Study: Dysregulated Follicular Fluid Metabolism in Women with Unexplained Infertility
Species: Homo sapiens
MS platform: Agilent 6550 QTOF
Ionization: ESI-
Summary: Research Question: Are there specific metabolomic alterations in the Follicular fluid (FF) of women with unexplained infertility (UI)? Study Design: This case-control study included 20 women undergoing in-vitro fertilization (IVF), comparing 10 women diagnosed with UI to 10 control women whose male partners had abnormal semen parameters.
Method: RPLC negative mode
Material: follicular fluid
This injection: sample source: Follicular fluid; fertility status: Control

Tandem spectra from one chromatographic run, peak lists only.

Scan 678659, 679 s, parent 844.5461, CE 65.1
152.991 <47> 168.038 <627> 224.064 <63> 225.063 <37> 240.993 <35> 249.083 <34> 255.224 <199> 256.231 <52> 259.235 <47> 279.197 <40> 279.225 <170> 280.230 <76> 281.240 <88> 282.242 <39> 283.259 <999> 284.261 <172> 303.227 <428> 304.229 <129> 305.241 <422> 307.252 <56> 331.259 <139> 332.258 <58>

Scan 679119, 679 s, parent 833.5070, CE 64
112.962 <22> 152.991 <283> 168.036 <28> 222.997 <76> 241.006 <481> 241.996 <22> 242.011 <21> 253.214 <40> 254.214 <24> 255.227 <999> 256.231 <246> 259.011 <56> 279.226 <530> 280.230 <120> 281.242 <624> 282.247 <90> 283.257 <79> 297.030 <33> 315.042 <29>

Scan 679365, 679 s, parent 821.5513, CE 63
152.991 <37> 168.039 <155> 169.038 <29> 224.065 <47> 255.225 <46> 279.227 <999> 280.196 <35> 280.230 <414> 281.241 <280> 282.244 <83> 283.257 <401> 284.259 <187> 307.258 <62>

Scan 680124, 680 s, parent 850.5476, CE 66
147.111 <79> 152.990 <94> 163.146 <85> 168.038 <847> 205.187 <106> 224.063 <420> 255.227 <999> 256.228 <137> 259.236 <113> 279.225 <380> 280.230 <76> 281.243 <658> 283.258 <954> 303.225 <819> 304.227 <158> 305.240 <259> 329.185 <71> 329.208 <72> 329.242 <98> 331.257 <113> 442.982 <67> 544.903 <68>

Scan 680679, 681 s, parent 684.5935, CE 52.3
152.995 <105> 168.038 <999> 169.044 <99> 170.976 <108> 224.046 <103> 228.983 <93> 240.984 <89> 244.847 <141> 250.972 <136> 255.225 <116> 350.985 <95> 364.993 <100> 404.235 <121> 412.000 <108> 412.975 <147> 414.971 <119> 421.990 <109> 422.976 <146> 432.973 <118> 444.985 <121> 466.969 <90> 477.959 <91>

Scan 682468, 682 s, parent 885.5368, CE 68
102.953 <30> 152.991 <239> 205.187 <48> 222.997 <127> 241.007 <452> 242.006 <39> 259.017 <36> 259.238 <21> 283.258 <999> 284.261 <135> 285.210 <21> 285.258 <23> 303.228 <313> 304.231 <62> 305.242 <74> 315.042 <23>

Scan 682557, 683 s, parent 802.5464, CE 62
152.987 <43> 168.039 <146> 224.062 <49> 255.226 <740> 256.230 <145> 279.227 <999> 280.228 <157> 281.242 <825> 282.246 <54> 303.224 <27> 305.240 <35> 448.311 <26>

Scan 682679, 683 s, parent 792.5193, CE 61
168.038 <144> 169.043 <33> 224.064 <65> 255.228 <668> 256.231 <120> 279.227 <999> 280.230 <154> 281.242 <528> 282.246 <91> 283.259 <35> 303.226 <24>

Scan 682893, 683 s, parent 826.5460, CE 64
168.039 <256> 224.065 <46> 255.227 <274> 256.233 <31> 279.228 <999> 280.231 <41> 281.242 <147> 282.246 <23> 283.259 <207> 303.226 <95> 304.231 <21> 305.205 <22> 305.242 <274> 306.245 <34> 331.257 <21>

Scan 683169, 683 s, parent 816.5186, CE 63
152.990 <33> 168.039 <383> 224.064 <75> 255.227 <427> 256.233 <60> 269.243 <27> 279.227 <999> 280.229 <65> 281.241 <204> 282.245 <46> 283.258 <247> 303.226 <135> 304.231 <48> 305.242 <399> 306.244 <58>

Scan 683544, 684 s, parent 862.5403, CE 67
126.080 <36> 134.972 <36> 152.965 <41> 152.992 <652> 153.996 <59> 168.039 <45> 204.986 <37> 222.995 <283> 241.005 <754> 242.007 <121> 244.016 <33> 259.016 <143> 279.227 <587> 280.231 <436> 281.241 <717> 282.246 <278> 283.258 <999> 284.261 <549> 285.265 <48> 305.241 <36> 315.027 <37> 340.972 <45>

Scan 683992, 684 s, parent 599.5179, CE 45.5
130.990 <500> 157.018 <532> 198.993 <484> 204.985 <599> 213.007 <421> 278.982 <625> 288.985 <847> 301.976 <419> 302.975 <643> 318.969 <447> 339.963 <674> 344.927 <751> 346.964 <773> 353.991 <562> 364.988 <454> 368.974 <619> 382.947 <540> 390.941 <628> 452.991 <449> 454.970 <432> 471.957 <999> 545.486 <768>

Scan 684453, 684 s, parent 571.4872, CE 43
113.094 <480> 121.030 <409> 125.094 <633> 161.098 <457> 165.995 <468> 223.129 <462> 277.205 <578> 284.262 <410> 295.222 <999> 326.985 <444> 328.989 <499> 359.997 <603> 366.968 <468> 382.204 <610> 388.005 <414> 388.977 <667> 423.968 <847> 426.984 <451> 431.992 <444> 437.954 <524> 455.328 <527> 556.432 <634>

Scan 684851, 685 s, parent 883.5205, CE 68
152.991 <301> 205.191 <20> 222.996 <82> 241.006 <545> 259.017 <49> 259.237 <36> 281.242 <37> 283.258 <999> 284.261 <128> 297.031 <25> 303.226 <313> 304.230 <65> 305.239 <24> 315.041 <29>

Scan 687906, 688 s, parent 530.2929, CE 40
152.993 <31> 168.035 <20> 224.062 <90> 242.075 <21> 255.227 <999> 256.229 <124> 257.233 <27> 302.979 <21> 305.242 <21>

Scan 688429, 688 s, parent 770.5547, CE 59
140.009 <44> 152.991 <65> 168.037 <356> 169.020 <42> 192.954 <31> 224.064 <71> 229.155 <41> 255.202 <34> 255.224 <165> 256.228 <74> 257.227 <35> 279.226 <999> 280.229 <239> 281.241 <618> 282.246 <103> 283.257 <386> 284.262 <96> 285.262 <37> 307.251 <43> 309.275 <48> 542.975 <36> 546.970 <34>

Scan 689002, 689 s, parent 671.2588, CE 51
112.983 <221> 152.992 <999> 187.117 <285> 199.012 <161> 255.197 <362> 255.225 <818> 256.233 <225> 267.000 <232> 279.229 <201> 314.983 <174> 334.998 <169> 336.983 <185> 361.951 <250> 368.973 <161> 382.975 <179> 404.971 <183> 413.984 <208> 466.947 <149> 492.975 <145> 512.939 <145> 561.478 <163> 636.283 <153>

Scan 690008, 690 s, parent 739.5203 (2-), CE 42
152.992 <75> 168.038 <291> 255.227 <194> 279.227 <999> 280.230 <62> 281.221 <29> 281.241 <117> 283.257 <24> 303.226 <23> 304.232 <25> 687.482 <32> 687.527 <58> 688.540 <33> 689.537 <44> 703.701 <23> 742.528 <37>

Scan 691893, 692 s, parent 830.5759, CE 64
152.991 <26> 168.038 <244> 224.066 <32> 225.064 <22> 241.002 <21> 255.228 <62> 279.227 <999> 280.200 <33> 280.232 <236> 281.241 <191> 282.245 <41> 283.257 <453> 284.260 <69> 305.241 <30> 307.257 <27>

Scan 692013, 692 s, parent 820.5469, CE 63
168.037 <285> 224.064 <83> 255.227 <47> 279.227 <999> 280.230 <231> 281.241 <229> 282.247 <67> 283.258 <512> 284.260 <63> 307.257 <51>

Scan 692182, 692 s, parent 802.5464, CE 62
152.992 <71> 168.038 <404> 216.986 <21> 224.049 <24> 224.065 <91> 255.227 <781> 256.230 <156> 257.233 <28> 277.023 <20> 279.225 <679> 280.230 <163> 281.241 <999> 282.245 <124> 283.253 <26> 284.255 <20> 303.229 <44> 305.234 <57> 421.979 <23> 749.292 <20>

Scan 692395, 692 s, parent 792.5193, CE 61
152.989 <21> 168.038 <471> 224.061 <90> 255.227 <719> 256.230 <142> 279.226 <999> 280.229 <234> 281.242 <941> 282.247 <147> 283.257 <44> 305.239 <22>

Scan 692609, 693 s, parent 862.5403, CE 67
134.971 <40> 152.992 <479> 153.996 <42> 168.038 <82> 222.993 <72> 224.994 <38> 241.006 <669> 242.009 <74> 243.010 <56> 255.228 <47> 258.994 <61> 259.016 <58> 279.228 <442> 280.230 <203> 281.242 <666> 282.246 <332> 283.258 <999> 284.259 <388> 285.264 <66> 315.040 <37> 340.990 <35> 358.994 <34>

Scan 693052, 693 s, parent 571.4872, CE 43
193.095 <768> 252.973 <999> 276.983 <508> 278.991 <521> 279.227 <746> 295.227 <925> 296.963 <518> 297.234 <583> 299.007 <568> 304.978 <843> 326.974 <605> 328.974 <603> 338.986 <687> 352.976 <534> 364.909 <617> 382.940 <528> 386.998 <557> 413.985 <529> 426.969 <566> 473.985 <566> 475.283 <683> 555.431 <967>

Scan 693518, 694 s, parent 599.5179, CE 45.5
129.035 <567> 168.038 <550> 193.066 <795> 206.000 <541> 220.974 <771> 221.104 <548> 221.125 <601> 242.976 <820> 277.248 <729> 280.970 <663> 301.021 <643> 302.981 <999> 312.990 <622> 341.982 <619> 353.016 <565> 360.983 <639> 367.970 <713> 386.976 <539> 395.968 <562> 396.978 <539> 414.949 <681> 483.004 <633>

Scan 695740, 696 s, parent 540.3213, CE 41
108.981 <21> 152.991 <103> 168.039 <41> 168.108 <23> 224.062 <104> 225.066 <20> 255.227 <999> 256.229 <218> 267.226 <29> 312.985 <45> 313.230 <26> 315.952 <28> 315.981 <24> 321.006 <29> 342.975 <25> 348.984 <69> 356.988 <39> 400.917 <22> 413.034 <27> 492.331 <23>

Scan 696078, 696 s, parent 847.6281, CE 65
168.038 <999> 169.041 <33> 224.063 <28> 279.228 <32> 281.240 <27> 283.258 <95> 284.261 <31> 303.226 <22> 305.241 <92> 306.245 <77> 307.260 <31> 309.274 <23>

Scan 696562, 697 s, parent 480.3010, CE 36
108.988 <37> 127.033 <31> 127.866 <27> 141.120 <29> 152.991 <66> 170.981 <39> 202.966 <26> 224.061 <129> 252.983 <30> 255.228 <999> 256.231 <253> 278.976 <41> 278.998 <40> 283.256 <109> 290.979 <41> 292.988 <38> 297.227 <33> 319.010 <31> 322.005 <27> 342.961 <30> 372.035 <32> 382.211 <27>

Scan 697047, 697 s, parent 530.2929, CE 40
152.990 <35> 168.037 <44> 224.064 <88> 255.227 <999> 256.229 <169>

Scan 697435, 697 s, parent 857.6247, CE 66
122.983 <25> 152.992 <201> 168.038 <999> 169.042 <118> 222.997 <41> 224.055 <24> 239.225 <21> 241.006 <379> 255.225 <104> 259.017 <39> 279.227 <496> 280.228 <29> 281.242 <258> 282.250 <32> 283.201 <21> 283.258 <469> 284.261 <54> 305.241 <58> 306.246 <70> 307.258 <59> 311.291 <20>
